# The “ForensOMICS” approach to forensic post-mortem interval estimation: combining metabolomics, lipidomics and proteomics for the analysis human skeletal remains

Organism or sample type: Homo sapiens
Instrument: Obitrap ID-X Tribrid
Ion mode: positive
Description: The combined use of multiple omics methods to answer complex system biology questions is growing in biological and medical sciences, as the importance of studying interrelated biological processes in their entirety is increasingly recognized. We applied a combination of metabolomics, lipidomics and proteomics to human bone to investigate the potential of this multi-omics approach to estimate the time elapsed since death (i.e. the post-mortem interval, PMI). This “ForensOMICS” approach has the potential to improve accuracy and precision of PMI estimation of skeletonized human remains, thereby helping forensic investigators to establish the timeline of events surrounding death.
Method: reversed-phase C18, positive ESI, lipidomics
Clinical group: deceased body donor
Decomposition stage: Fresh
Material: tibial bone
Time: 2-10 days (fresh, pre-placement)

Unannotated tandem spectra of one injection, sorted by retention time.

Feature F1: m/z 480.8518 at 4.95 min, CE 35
(445.3695,100)|(239.1490,73)|(282.9054,66)|
(89.0598,61)|(90.9765,57)|(463.3750,44)|
(177.0912,42)|(318.1848,42)|(350.8930,39)|
(445.9500,37)|(432.2477,37)|(169.1866,35)|
(151.0753,34)|(115.0841,34)|(437.1892,32)|
(435.3306,32)|(89.9003,31)|(123.0860,29)|
(153.1669,28)|(151.8295,27)

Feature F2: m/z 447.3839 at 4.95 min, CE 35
(447.3861,100)|(181.0495,65)|(71.0854,65)|
(139.0390,60)|(149.0232,49)|(433.1940,43)|
(100.1323,42)|(366.4531,42)|(143.0217,40)|
(400.3534,40)|(308.9158,38)

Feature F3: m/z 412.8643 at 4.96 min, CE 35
(87.0440,100)|(282.9038,82)|(82.0002,60)|
(213.1873,57)|(232.9286,51)|(318.0040,51)|
(257.8203,50)|(73.1001,47)

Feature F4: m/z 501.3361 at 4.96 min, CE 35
(501.3376,100)|(117.0913,14)|(264.8718,14)|
(478.8303,13)|(310.9542,13)|(261.3214,12)|
(289.0873,12)|(87.0442,11)

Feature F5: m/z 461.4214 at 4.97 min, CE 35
(71.0855,100)|(324.8931,45)|(134.0524,43)|
(382.6758,42)|(358.9730,40)|(98.8785,40)|
(246.8679,40)|(144.9779,39)|(250.3057,38)

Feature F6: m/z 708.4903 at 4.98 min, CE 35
(663.4599,100)|(495.2700,94)|(708.4968,80)|
(607.3963,60)|(227.2025,56)|(439.2078,49)|
(383.1442,43)|(89.0602,37)|(551.3333,33)|
(133.0866,28)|(265.1676,20)|(546.8498,20)|
(184.2042,18)|(421.4496,18)|(275.0548,17)|
(259.9188,16)|(349.9508,15)|(348.2278,15)

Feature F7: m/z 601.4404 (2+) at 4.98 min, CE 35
(173.4614,100)|(133.0860,47)|(147.3581,38)|
(147.3491,23)|(416.2598,22)|(147.3690,21)|
(147.3793,18)|(597.7274,17)|(549.5875,17)|
(199.1253,14)|(453.9015,14)|(276.3349,14)|
(430.1165,13)|(277.3138,13)|(164.9542,13)|
(156.0973,13)|(147.3403,13)|(132.9454,11)|
(171.8532,11)|(127.5117,11)|(163.3747,10)|
(152.6098,10)

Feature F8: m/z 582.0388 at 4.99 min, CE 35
(89.0596,100)|(133.0860,53)|(221.1992,34)|
(244.2470,33)|(158.8640,28)|(369.9689,28)

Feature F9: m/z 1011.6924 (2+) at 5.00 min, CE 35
(173.4568,100)|(173.4663,48)|(1922.2272,19)|
(1373.6530,18)|(382.3383,13)|(886.6212,13)|
(883.6660,13)|(197.9254,12)|(269.9502,11)

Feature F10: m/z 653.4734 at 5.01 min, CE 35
(653.4755,100)|(133.0860,24)|(89.0596,22)|
(456.2876,19)|(531.4229,18)|(285.0073,17)|
(354.8643,17)|(445.6947,16)|(222.1952,15)|
(239.7980,14)|(376.4052,13)

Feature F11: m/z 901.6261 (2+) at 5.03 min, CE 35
(173.4562,100)|(173.4658,78)|(1677.0781,32)|
(1648.3348,28)|(903.2466,25)|(507.2767,24)|
(1612.7728,23)|(1051.1941,22)|(1736.0381,22)|
(321.0710,22)|(296.7378,22)|(472.6768,22)|
(178.2574,20)|(151.8316,19)|(147.9881,18)|
(193.7389,18)

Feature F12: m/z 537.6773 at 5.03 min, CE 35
(89.0597,100)|(352.2711,78)|(81.9134,71)|
(514.5577,71)|(96.0452,69)|(171.8977,68)|
(129.1102,64)

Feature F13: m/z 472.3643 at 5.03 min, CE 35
(89.0597,100)|(390.3378,77)|(380.3516,71)|
(270.7979,68)|(174.0069,68)

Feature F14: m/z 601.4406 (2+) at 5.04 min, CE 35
(173.4576,100)|(133.0859,52)|(417.2589,39)|
(416.2578,37)|(173.4669,27)|(534.2858,23)|
(938.7880,22)|(349.0156,22)|(935.4742,22)|
(562.3886,21)|(245.2343,21)|(948.1526,20)|
(125.5315,20)|(214.4854,20)|(361.6990,19)|
(489.0645,19)|(494.7060,19)|(221.1378,19)|
(382.7189,19)|(213.1037,18)|(161.1881,16)|
(144.6873,16)|(134.0895,15)

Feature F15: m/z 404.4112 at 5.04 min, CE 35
(232.9284,100)|(103.9429,73)|(317.9525,72)|
(352.8300,68)|(213.1670,62)

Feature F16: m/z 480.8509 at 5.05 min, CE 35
(282.9055,100)|(89.0597,99)|(239.1500,79)|
(412.8638,74)|(133.0857,70)|(220.9346,53)|
(350.8948,48)|(101.9180,46)|(120.9674,46)|
(422.4778,42)

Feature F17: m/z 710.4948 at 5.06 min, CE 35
(89.0603,100)|(133.0867,53)|(665.4625,42)|
(103.9006,38)|(365.1989,34)|(256.7111,33)|
(87.0448,30)|(364.1145,29)|(588.1388,29)|
(126.9483,29)|(311.2867,28)|(626.2171,27)

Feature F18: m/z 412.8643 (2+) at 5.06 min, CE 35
(173.4616,100)|(147.3569,44)|(282.9050,29)|
(147.3770,26)|(147.3665,24)|(147.3377,19)|
(699.2873,16)|(376.1569,15)|(484.7646,15)|
(357.0393,15)|(469.2350,15)|(437.1943,15)|
(544.4608,14)|(306.4276,14)|(147.3278,13)|
(147.3450,12)|(202.1662,12)|(211.2649,12)|
(158.9153,12)|(108.1652,11)|(126.2044,11)|
(147.3856,11)|(149.9006,10)|(120.2448,9)|
(114.5420,9)|(109.3656,9)|(114.3922,8)|
(93.7169,8)|(91.1479,8)|(97.8802,7)|
(99.2926,7)|(90.1565,6)|(88.8569,6)

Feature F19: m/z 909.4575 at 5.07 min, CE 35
(281.2397,100)|(712.7492,99)|(133.0858,98)|
(351.1774,97)|(177.1123,94)|(314.7859,90)|
(406.1204,89)|(336.9757,85)|(305.0438,85)|
(513.5690,84)|(356.2829,83)|(188.0898,73)|
(161.8743,68)|(140.0181,65)|(128.8673,64)|
(183.1204,63)|(135.8712,60)|(118.9522,51)|
(96.1229,50)

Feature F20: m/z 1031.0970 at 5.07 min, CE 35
(386.2857,100)|(183.1508,86)|(154.0492,84)|
(181.2142,82)|(161.8065,80)|(124.8900,69)|
(109.8833,61)|(114.9657,59)

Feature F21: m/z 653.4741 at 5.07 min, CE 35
(653.4750,100)|(89.0596,24)|(456.4698,13)|
(307.8378,12)|(597.0203,11)|(474.9527,11)|
(264.7246,11)|(651.8247,11)|(235.8366,10)

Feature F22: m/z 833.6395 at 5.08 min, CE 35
(833.6394,100)|(469.5656,50)|(89.0597,43)|
(227.0619,38)|(419.1319,37)|(173.7877,36)|
(133.0855,35)|(244.2751,34)|(145.0672,30)|
(136.1766,29)|(97.9795,26)|(111.9985,25)

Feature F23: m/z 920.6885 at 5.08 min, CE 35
(228.9648,100)|(610.1046,89)|(180.1329,87)|
(314.0057,77)|(156.8720,70)|(153.0735,58)|
(132.1322,56)|(129.0456,52)|(102.9806,48)|
(99.0738,43)

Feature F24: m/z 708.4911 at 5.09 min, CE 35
(663.4600,100)|(495.2704,97)|(708.4997,76)|
(551.3335,69)|(607.3952,56)|(439.2077,50)|
(227.2020,46)|(89.0603,44)|(383.1445,39)|
(133.0867,23)|(233.1920,21)|(277.2194,20)|
(289.1540,19)|(480.4489,17)|(177.1135,17)|
(408.1282,16)|(177.8101,16)|(205.9779,16)|
(214.8882,16)|(149.9490,15)

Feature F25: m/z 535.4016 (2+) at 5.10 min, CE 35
(173.4561,100)|(519.4625,89)|(173.4659,84)|
(133.0860,80)|(327.3261,57)|(177.1121,50)|
(221.1381,32)|(269.2838,31)|(117.0909,30)|
(791.2631,18)|(1022.7481,18)|(673.6942,18)|
(365.8362,16)|(169.7054,15)|(162.9193,14)|
(154.1539,14)|(148.2417,12)|(133.2009,12)|
(143.1670,12)|(114.0372,12)|(136.3956,12)|
(110.6097,11)|(103.3977,10)

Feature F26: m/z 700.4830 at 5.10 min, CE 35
(89.0603,100)|(133.0869,60)|(683.5343,41)|
(177.1133,25)|(626.0487,22)|(178.1553,19)|
(145.0663,19)|(125.1209,19)|(93.0246,18)

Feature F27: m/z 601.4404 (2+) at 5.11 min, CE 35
(173.4618,100)|(133.0859,55)|(177.1123,39)|
(147.3633,39)|(147.3522,38)|(603.4025,23)|
(147.3736,20)|(565.8853,17)|(409.0440,17)|
(147.3432,17)|(503.8830,16)|(836.9748,15)|
(448.6485,15)|(305.3405,15)|(1034.8835,15)|
(392.1429,14)|(221.1383,14)|(218.7153,13)|
(344.7388,13)|(243.1512,13)|(147.3331,12)|
(182.9996,11)|(127.4666,11)|(130.9017,11)|
(141.9687,10)|(138.2748,10)|(125.9559,10)|
(117.7028,9)

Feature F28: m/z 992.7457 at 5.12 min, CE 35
(602.3151,100)|(300.9287,82)|(451.6970,66)|
(411.4665,64)|(378.8758,63)|(598.3846,60)|
(150.8163,57)|(202.0427,57)|(160.9216,56)|
(133.0862,54)|(154.0419,54)|(169.2040,53)|
(143.9760,48)|(123.8933,43)

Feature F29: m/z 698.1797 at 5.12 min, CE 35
(258.1131,100)|(89.0601,96)|(583.0488,86)|
(255.9986,85)|(408.8009,78)|(219.7954,77)|
(103.9210,72)

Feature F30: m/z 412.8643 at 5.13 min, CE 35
(307.1409,100)|(282.9048,98)|(186.1754,92)|
(291.7121,86)|(73.9205,85)|(84.0340,79)|
(122.0327,78)

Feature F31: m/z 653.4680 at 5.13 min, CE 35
(653.4756,100)|(442.0677,22)|(190.9651,22)|
(133.0855,21)|(553.4229,20)|(504.9502,20)|
(434.3636,19)|(102.8725,18)

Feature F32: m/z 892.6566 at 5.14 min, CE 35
(892.6490,100)|(679.4006,65)|(601.2601,61)|
(723.2385,60)|(623.8774,56)|(642.4232,55)|
(472.3306,55)|(657.7303,54)|(750.7880,54)|
(512.2042,52)|(842.5557,52)|(227.9942,49)|
(368.2567,49)|(305.8802,49)|(133.0860,48)|
(343.2235,47)|(122.8325,37)|(141.8728,35)|
(143.9697,35)|(111.9838,33)|(114.9765,33)|
(104.1043,29)

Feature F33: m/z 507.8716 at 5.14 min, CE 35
(89.0597,100)|(133.0860,61)|(421.4080,38)|
(453.0251,38)|(92.8743,37)|(172.7882,35)|
(288.2292,35)|(263.8938,33)

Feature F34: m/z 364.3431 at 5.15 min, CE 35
(151.0966,100)|(89.0597,98)|(311.9645,80)|
(236.8983,78)|(106.0037,77)|(252.0962,74)|
(253.1007,73)|(117.0443,61)|(115.0452,61)

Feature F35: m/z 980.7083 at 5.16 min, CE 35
(364.0572,100)|(207.8362,98)|(574.9572,95)|
(191.1593,95)|(456.1786,93)|(204.9916,82)|
(355.3863,81)|(151.9355,74)|(122.1319,57)|
(118.9098,54)

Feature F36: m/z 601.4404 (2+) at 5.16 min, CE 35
(173.4613,100)|(133.0858,52)|(147.3557,39)|
(177.1121,27)|(147.3657,26)|(416.2567,21)|
(147.3754,16)|(178.1164,15)|(1109.7538,15)|
(1117.1122,14)|(221.1389,14)|(147.3464,13)|
(536.3614,13)|(394.1635,13)|(146.2991,13)|
(151.9117,11)|(151.4166,11)|(200.7568,11)|
(147.3360,11)|(147.3271,11)|(147.3851,10)|
(110.8037,8)|(120.0525,8)

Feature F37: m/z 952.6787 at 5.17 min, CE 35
(952.6858,100)|(153.8158,63)|(101.8984,51)|
(98.9820,38)

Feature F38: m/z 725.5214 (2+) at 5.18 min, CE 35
(173.4613,100)|(133.0859,73)|(177.1122,44)|
(221.1384,19)|(221.6395,10)|(134.0893,9)|
(131.0703,9)|(1346.9778,9)|(519.0953,8)|
(1081.7960,8)|(178.1159,8)|(380.2343,8)|
(175.0968,7)|(217.3944,7)|(163.9319,7)|
(246.1817,7)|(159.6548,6)|(139.9155,6)

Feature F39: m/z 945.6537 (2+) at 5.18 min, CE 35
(173.4558,100)|(173.4657,99)|(1193.9171,20)|
(1139.0731,18)|(349.2928,18)|(399.9470,17)|
(484.8034,17)|(468.6858,16)|(907.9981,16)|
(351.7844,16)|(537.7872,15)|(466.0909,15)|
(695.1464,15)|(341.4276,15)|(192.0702,14)|
(229.9422,13)

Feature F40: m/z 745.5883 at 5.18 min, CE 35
(270.9338,100)|(328.0567,96)|(89.0596,92)|
(133.0859,86)|(341.3110,85)|(332.3406,77)|
(236.1774,76)|(265.9267,75)|(293.1346,73)|
(119.8622,50)|(97.1163,40)|(84.0297,36)
